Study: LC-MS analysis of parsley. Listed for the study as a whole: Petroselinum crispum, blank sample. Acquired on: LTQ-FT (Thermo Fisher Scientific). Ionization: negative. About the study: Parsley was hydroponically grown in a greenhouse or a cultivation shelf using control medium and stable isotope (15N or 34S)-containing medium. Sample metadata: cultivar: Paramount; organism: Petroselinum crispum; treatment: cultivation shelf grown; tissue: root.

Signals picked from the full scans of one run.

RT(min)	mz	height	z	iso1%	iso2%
27.80	749.2358	1.9e4	1	26	-
27.88	373.0445	3.6e4	1	11	-
27.91	617.2085	1.3e4	1	34	-
28.05	438.2246	1.4e4	-	-	-
28.05	1120.6264	1.3e4	-	-	-
28.05	457.1563	1.2e4	-	-	-
28.09	753.3035	4.0e4	1	34	12
28.09	487.1669	3.5e4	1	29	-
28.09	573.2402	2.9e4	1	24	-
28.09	587.1829	2.0e4	1	27	-
28.09	519.2148	1.9e4	1	30	-
28.09	612.6508	1.9e4	-	-	-
28.09	614.7447	1.8e4	-	-	-
28.09	562.9558	1.8e4	-	-	-
28.09	517.7204	1.8e4	-	-	-
28.09	760.2094	1.7e4	1	37	-
28.09	750.2112	1.6e4	-	-	-
28.09	790.3254	1.5e4	-	-	-
28.09	516.9764	1.5e4	-	-	-
28.09	677.0275	1.5e4	-	-	-
28.09	747.0950	1.4e4	-	-	-
28.09	542.2457	1.3e4	1	33	-
28.09	560.3252	1.2e4	-	-	-
28.09	748.6497	1.2e4	-	-	-
28.12	425.1300	5.6e4	1	16	-
28.12	389.1220	5.0e4	1	13	28
28.12	825.3239	2.9e4	1	23	9
28.12	542.2091	2.8e4	1	31	-
28.12	843.1057	2.0e4	-	-	-
28.12	964.8371	1.8e4	-	-	-
28.12	939.2467	1.8e4	-	-	-
28.12	562.0762	1.7e4	-	-	-
28.12	483.1122	1.7e4	-	-	-
28.12	962.2562	1.6e4	-	-	-
28.12	561.1998	1.5e4	-	-	-
28.12	967.4318	1.3e4	-	-	-
28.12	1124.1289	1.3e4	-	-	-
28.12	959.6888	1.3e4	-	-	-
28.12	861.2284	1.3e4	1	49	-
28.12	610.5710	1.2e4	-	-	-
28.15	597.2037	1.8e4	1	24	-
28.15	485.1877	1.6e4	-	-	-
28.19	409.1714	1.3e4	-	-	-
28.26	381.0496	2.8e4	1	15	5
28.26	489.1249	2.2e4	1	26	-
28.26	419.1196	1.3e4	1	20	-
28.30	301.0928	2.3e4	-	-	-
28.33	409.1350	1.3e4	1	19	-
28.37	435.1143	1.3e4	1	21	-
28.45	293.0875	3.7e4	-	-	-
28.45	249.0977	2.7e4	-	-	-
28.45	595.1879	1.4e4	1	18	-
28.50	433.1353	4.2e4	1	19	-
28.50	429.1614	4.1e4	1	19	-
28.50	496.1309	2.6e4	1	20	-
28.50	597.1131	1.9e4	1	28	-
28.50	409.0447	1.5e4	1	12	-
28.54	677.2512	7.3e4	1	27	5
28.54	361.1140	1.6e4	1	18	-
28.54	633.2253	1.2e4	1	27	-
28.58	366.2036	5.4e4	1	14	-
28.58	609.2040	3.4e4	1	24	-
28.58	380.1563	3.3e4	-	-	-
28.58	320.1980	2.7e4	1	15	-
28.58	475.1671	1.7e4	1	24	-
28.62	674.2518	4.5e4	1	31	-
28.62	625.1392	2.6e4	1	19	-
28.62	635.2044	2.2e4	1	31	17
28.62	640.0947	1.6e4	1	24	-
28.62	908.3897	1.4e4	1	45	-
28.62	609.1651	1.4e4	1	23	-
28.62	535.1788	1.3e4	-	-	-
28.66	295.1035	6.2e4	1	12	-
28.66	339.0934	2.8e4	1	16	-
28.66	422.1305	1.8e4	1	13	-
28.66	749.2728	1.8e4	1	25	-
28.70	765.2674	4.4e4	1	29	7
28.70	356.0836	3.6e4	-	-	-
28.70	455.1772	2.4e4	-	-	-
28.74	471.1720	5.8e4	1	20	-
28.74	373.0446	2.5e4	1	11	-
28.78	768.1644	3.5e4	1	27	12
28.78	489.1250	1.8e4	1	26	-
28.82	655.2454	1.5e4	1	25	-
28.94	380.1561	5.0e4	1	13	-
28.94	674.2513	4.7e4	1	31	5
29.02	361.1141	2.9e4	-	-	-
29.02	455.1772	2.5e4	1	17	-
29.02	593.1727	1.2e4	1	17	-
29.06	609.2038	4.2e4	1	20	-
29.06	645.2250	2.7e4	1	25	-
29.06	625.1390	1.8e4	1	23	-
29.06	749.2725	1.4e4	-	-	-
29.10	433.1353	5.1e4	1	14	-
29.10	381.0498	3.1e4	1	13	-
29.10	339.0933	2.8e4	1	14	-
29.10	724.2309	2.6e4	1	30	7
29.10	611.0925	1.7e4	1	17	-
29.10	640.0945	1.5e4	1	33	-
29.10	469.1562	1.3e4	-	-	-
29.10	253.0930	1.3e4	-	-	-
29.14	763.2514	1.5e4	1	31	-
29.14	600.2147	1.4e4	1	19	-
29.18	657.2611	2.0e4	1	26	-
29.18	353.1454	1.7e4	1	18	-
29.18	476.1412	1.3e4	-	-	-
29.22	496.1310	2.0e4	1	21	-
29.22	416.1409	1.4e4	-	-	-
29.26	614.2928	4.7e4	1	30	-
29.26	469.1562	3.5e4	1	18	-
29.26	409.0445	1.4e4	1	12	-
29.30	366.2033	6.4e4	1	16	-
29.30	320.1978	2.6e4	1	18	-
29.30	383.1934	2.3e4	1	17	-
29.38	351.1294	2.3e4	1	18	-
29.43	513.0918	4.2e4	1	18	4
29.55	409.1713	5.2e4	1	18	-
29.55	476.1408	1.8e4	1	12	-
29.55	582.2764	1.3e4	1	24	-
29.59	537.0964	1.9e4	1	26	-
29.63	218.1034	3.8e4	-	-	-
29.63	469.1561	3.7e4	1	21	5
29.66	945.3095	1.3e4	1	33	-
29.70	494.1150	3.8e4	1	16	-
29.70	560.1619	1.8e4	1	27	-
29.70	467.0961	1.3e4	1	22	-
29.74	863.2459	5.4e4	1	35	10
29.74	565.1409	1.8e4	1	27	-
29.78	741.2456	1.3e4	1	25	-
29.86	541.2137	2.1e4	1	27	-
29.86	309.1189	1.6e4	1	15	-
29.90	218.1035	7.3e4	1	10	1
29.94	498.2191	3.2e4	1	21	-
29.98	727.1927	3.6e4	1	31	9
30.05	425.1298	1.6e4	1	18	-
30.09	480.0751	2.3e4	1	12	8
30.09	560.1619	2.2e4	1	24	-
30.09	565.1410	2.1e4	1	27	-
30.09	857.2566	1.3e4	1	40	-
30.09	467.0961	1.3e4	-	-	-
30.13	494.1150	5.3e4	1	13	-
30.13	711.2349	5.3e4	1	35	7
30.17	513.0919	3.7e4	1	17	-
30.17	375.1659	2.5e4	1	20	-
30.21	279.1085	4.3e4	1	11	-
30.32	433.0985	6.8e4	1	17	3
30.40	395.1921	2.9e4	1	21	-
30.40	425.1300	1.3e4	-	-	-
30.44	563.1250	6.9e4	1	25	4
30.44	517.1561	2.3e4	1	24	-
30.48	511.0761	1.7e4	1	23	-
30.51	513.1824	4.3e4	1	23	-
30.55	392.0835	2.1e4	1	16	-
30.59	330.0911	2.0e4	1	15	-
30.63	824.3119	2.5e4	-	-	-
30.67	887.3030	1.6e4	1	37	-
30.78	433.0987	5.7e4	1	18	-
30.78	517.1560	2.1e4	-	-	-
30.78	509.1875	1.8e4	1	22	-
30.82	563.1251	3.5e4	1	24	-
30.82	597.2035	1.2e4	1	30	-
30.89	873.2879	1.8e4	1	35	-
30.93	458.1303	1.6e4	1	26	-
30.97	839.3401	2.2e4	1	38	-
30.97	511.0761	1.9e4	-	-	-
31.00	757.2764	3.0e4	1	34	-
31.00	643.1878	2.5e4	1	28	-
31.04	427.1820	1.5e4	1	22	-
31.04	537.1459	1.4e4	-	-	-
31.08	359.0982	3.6e4	1	14	-
31.12	531.1354	3.0e4	-	-	-
31.12	351.1196	1.5e4	1	19	-
31.16	379.1609	1.4e4	1	14	-
31.20	439.1455	2.2e4	1	15	-
31.24	447.1143	4.7e4	1	15	-
31.37	409.0444	1.2e4	1	15	-
31.41	537.1459	2.0e4	1	21	6
31.45	437.1298	1.9e4	1	16	-
31.49	549.1461	1.7e4	1	18	-
31.61	519.1354	2.2e4	-	-	-
31.61	968.2828	1.3e4	1	52	-
31.74	683.1129	1.8e4	1	28	-
31.82	472.1584	2.0e4	1	22	-
31.94	449.1664	1.7e4	-	-	-
31.94	671.1497	1.7e4	1	26	-
31.94	483.1355	1.3e4	1	25	-
31.98	547.1305	2.2e4	1	24	-
32.02	391.1608	5.8e4	1	18	3
32.19	525.2190	1.8e4	1	22	-
32.19	683.1128	1.3e4	-	-	-
32.48	469.1925	1.8e4	1	25	-
32.60	424.1539	3.4e4	1	12	-
32.64	599.1979	2.7e4	1	32	-
32.68	545.1546	3.3e4	1	24	-
32.68	731.2607	1.6e4	1	33	-
32.72	411.1268	6.1e4	1	14	-
32.72	413.1663	2.0e4	1	16	-
32.72	263.1136	2.0e4	-	-	-
32.72	569.2086	1.5e4	1	25	-
32.76	771.1984	2.7e4	1	34	-
